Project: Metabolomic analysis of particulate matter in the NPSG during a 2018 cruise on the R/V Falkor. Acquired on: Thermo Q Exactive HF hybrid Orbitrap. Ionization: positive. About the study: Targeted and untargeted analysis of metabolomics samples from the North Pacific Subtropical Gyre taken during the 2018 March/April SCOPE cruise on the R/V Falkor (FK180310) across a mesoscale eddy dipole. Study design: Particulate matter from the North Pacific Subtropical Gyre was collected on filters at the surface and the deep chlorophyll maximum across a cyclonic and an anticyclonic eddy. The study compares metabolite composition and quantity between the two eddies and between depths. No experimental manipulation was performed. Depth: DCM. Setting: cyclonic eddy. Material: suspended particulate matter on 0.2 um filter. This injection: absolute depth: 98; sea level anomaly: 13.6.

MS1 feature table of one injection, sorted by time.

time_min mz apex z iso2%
2.06 272.149 8.9e4 - -
2.06 232.118 8.5e4 - -
2.06 126.092 6.5e4 - -
2.06 142.086 5.0e4 - -
2.07 155.070 2.3e5 - -
2.07 167.070 1.9e5 - -
2.07 178.086 1.7e5 - -
2.07 172.097 9.5e4 - -
2.07 106.066 7.7e4 - -
2.07 218.103 6.3e4 - -
2.07 362.181 5.9e4 - -
2.07 351.221 5.5e4 - -
2.09 247.167 1.2e5 - -
2.09 214.107 7.3e4 - -
2.10 212.128 2.2e5 - -
2.10 248.186 5.1e4 - -
2.12 452.249 5.3e4 - -
2.13 101.108 5.0e4 - -
2.16 168.123 1.9e5 - -
2.16 89.060 7.5e4 - -
2.16 95.044 5.4e4 - -
2.18 171.065 1.9e5 - -
2.18 110.060 1.5e5 - -
2.18 154.086 1.4e5 - -
2.18 225.207 9.3e4 - -
2.18 184.097 6.8e4 - -
2.18 127.112 5.4e4 - -
2.18 130.134 5.2e4 - -
2.18 200.092 4.6e4 - -
2.20 220.118 7.4e4 - -
2.20 152.128 6.6e4 - -
2.20 315.301 6.3e4 - -
2.20 117.103 5.8e4 - -
2.20 105.045 4.2e4 - -
2.21 149.931 7.7e4 - -
2.21 186.944 7.6e4 - -
2.21 113.071 6.8e4 - -
2.23 147.081 2.0e5 - -
2.23 206.139 8.1e4 - -
2.23 147.931 7.9e4 - -
2.23 100.025 7.8e4 - -
2.23 143.049 5.5e4 - -
2.23 166.094 4.8e4 - -
2.24 190.072 7.6e4 - -
2.24 90.056 5.5e4 - -
2.24 166.046 5.1e4 - -
2.24 466.302 4.5e4 - -
2.27 284.149 2.1e5 - -
2.27 128.107 4.7e4 - -
2.29 223.094 2.1e5 - -
2.29 298.097 1.0e5 - -
2.30 164.107 1.1e5 - -
2.30 88.040 5.7e4 - -
2.30 406.208 4.5e4 - -
2.32 138.099 6.3e4 - -
2.32 476.286 4.4e4 - -
2.33 282.170 5.1e4 - -
2.33 353.237 4.7e4 - -
2.35 183.121 1.6e5 - -
2.35 136.062 6.2e4 - -
2.35 466.265 5.3e4 - -
2.36 367.094 7.9e4 - -
2.36 454.265 6.1e4 - -
2.36 90.092 6.0e4 - -
2.36 120.973 5.6e4 - -
2.36 157.170 5.2e4 - -
2.36 243.159 5.2e4 - -
2.38 357.099 1.9e5 - -
2.38 314.185 1.5e5 - -
2.38 135.097 1.1e5 - -
2.38 172.116 7.0e4 - -
2.38 399.200 6.4e4 - -
2.38 140.079 5.9e4 - -
2.38 289.165 5.8e4 - -
2.38 359.243 5.8e4 - -
2.38 167.154 5.4e4 - -
2.38 350.254 4.8e4 - -
2.38 84.056 4.4e4 - -
2.39 240.123 8.0e4 - -
2.39 359.207 4.9e4 - -
2.39 83.086 4.7e4 - -
2.39 259.154 4.6e4 - -
2.43 315.190 7.4e4 - -
2.43 149.117 5.7e4 - -
2.43 107.050 5.5e4 - -
2.44 192.096 8.5e4 - -
2.44 127.112 5.6e4 - -
2.44 339.180 5.0e4 - -
2.47 244.191 5.8e4 - -
2.47 354.051 5.5e4 - -
2.47 205.122 5.3e4 - -
2.47 466.302 4.9e4 - -
2.47 230.175 4.3e4 - -
2.49 127.050 8.2e4 - -
2.49 138.055 6.3e4 - -
2.49 494.296 5.9e4 - -
2.49 355.174 5.8e4 - -
2.49 221.154 5.5e4 - -
2.49 330.228 5.2e4 - -
2.49 309.168 5.0e4 - -
2.50 235.132 6.2e4 - -
2.50 478.302 6.0e4 - -
2.50 332.243 5.6e4 - -
2.50 203.092 5.5e4 - -
2.50 151.092 5.2e4 - -
2.50 110.069 4.8e4 - -
2.52 295.153 5.6e4 - -
2.52 251.985 4.7e4 - -
2.53 358.222 6.1e4 - -
2.53 137.133 5.9e4 - -
2.55 231.116 5.6e4 - -
2.56 96.045 8.5e4 - -
2.56 462.270 4.7e4 - -
2.58 168.096 2.3e5 - -
2.58 97.040 1.6e5 - -
2.58 161.133 7.0e4 - -
2.58 362.181 5.7e4 - -
2.58 147.984 5.6e4 - -
2.58 383.205 5.5e4 - -
2.58 167.118 5.0e4 - -
2.59 281.174 6.2e4 - -
2.59 288.217 5.8e4 - -
2.59 212.136 5.3e4 - -
2.59 140.107 5.0e4 - -
2.59 243.207 4.7e4 - -
2.61 167.093 7.6e4 - -
2.61 394.208 5.9e4 - -
2.61 330.228 4.7e4 - -
2.62 90.092 5.7e4 - -
2.62 466.265 5.6e4 - -
2.62 240.142 5.1e4 - -
2.67 234.077 2.3e5 - -
2.67 148.097 5.8e4 - -
2.67 85.029 5.4e4 - -
2.67 97.102 4.9e4 - -
2.67 398.239 4.8e4 - -
2.67 110.069 4.6e4 - -
2.69 353.236 5.7e4 - -
2.69 203.139 5.4e4 - -
2.69 339.180 5.2e4 - -
2.72 175.039 1.5e5 - -
2.73 131.075 1.5e5 - -
2.73 116.119 9.4e4 - -
2.73 124.112 8.5e4 - -
2.73 166.061 8.4e4 - -
2.73 137.107 6.0e4 - -
2.75 369.189 6.6e4 - -
2.75 261.121 5.7e4 - -
2.75 336.326 5.4e4 - -
2.76 101.071 1.7e5 - -
2.76 103.087 1.0e5 - -
2.76 113.071 8.3e4 - -
2.76 313.126 7.1e4 - -
2.76 101.108 5.7e4 - -
2.76 205.122 5.3e4 - -
2.76 140.079 5.1e4 - -
2.76 339.142 4.8e4 - -
2.78 173.117 6.3e4 - -
2.78 153.102 6.0e4 - -
2.78 251.985 5.8e4 - -
2.78 214.107 5.1e4 - -
2.78 287.185 4.8e4 - -
2.79 236.149 5.8e4 - -
2.79 476.286 5.3e4 - -
2.79 110.105 5.2e4 - -
2.79 462.270 5.2e4 - -
2.79 259.154 4.8e4 - -
2.81 379.216 4.9e4 - -
2.82 420.223 5.5e4 - -
2.82 345.191 5.3e4 - -
2.82 221.154 4.9e4 - -
2.84 142.123 1.1e5 - -
2.84 152.057 8.0e4 - -
2.84 359.168 5.6e4 - -
2.84 239.089 5.2e4 - -
2.84 235.132 5.1e4 - -
2.84 140.107 4.9e4 - -
2.85 188.128 2.9e5 - -
2.87 128.071 9.7e4 - -
2.87 183.138 8.4e4 - -
2.87 406.280 6.1e4 - -
2.87 85.029 5.7e4 - -
2.87 119.069 5.7e4 - -
2.87 232.191 5.0e4 - -
2.87 291.105 4.9e4 - -
2.92 150.078 6.2e4 - -
2.93 136.062 1.5e5 - -
2.93 87.056 1.0e5 - -
2.93 306.228 5.8e4 - -
2.95 137.133 5.8e4 - -
2.95 351.220 4.6e4 - -
2.98 235.913 2.5e5 - -
2.98 383.205 5.7e4 - -
2.99 124.042 1.3e5 - -
2.99 193.086 4.5e4 - -
3.01 103.956 7.5e4 - -
3.01 476.286 5.3e4 - -
3.01 149.117 5.0e4 - -
3.01 343.211 4.9e4 - -
3.01 244.118 4.8e4 - -
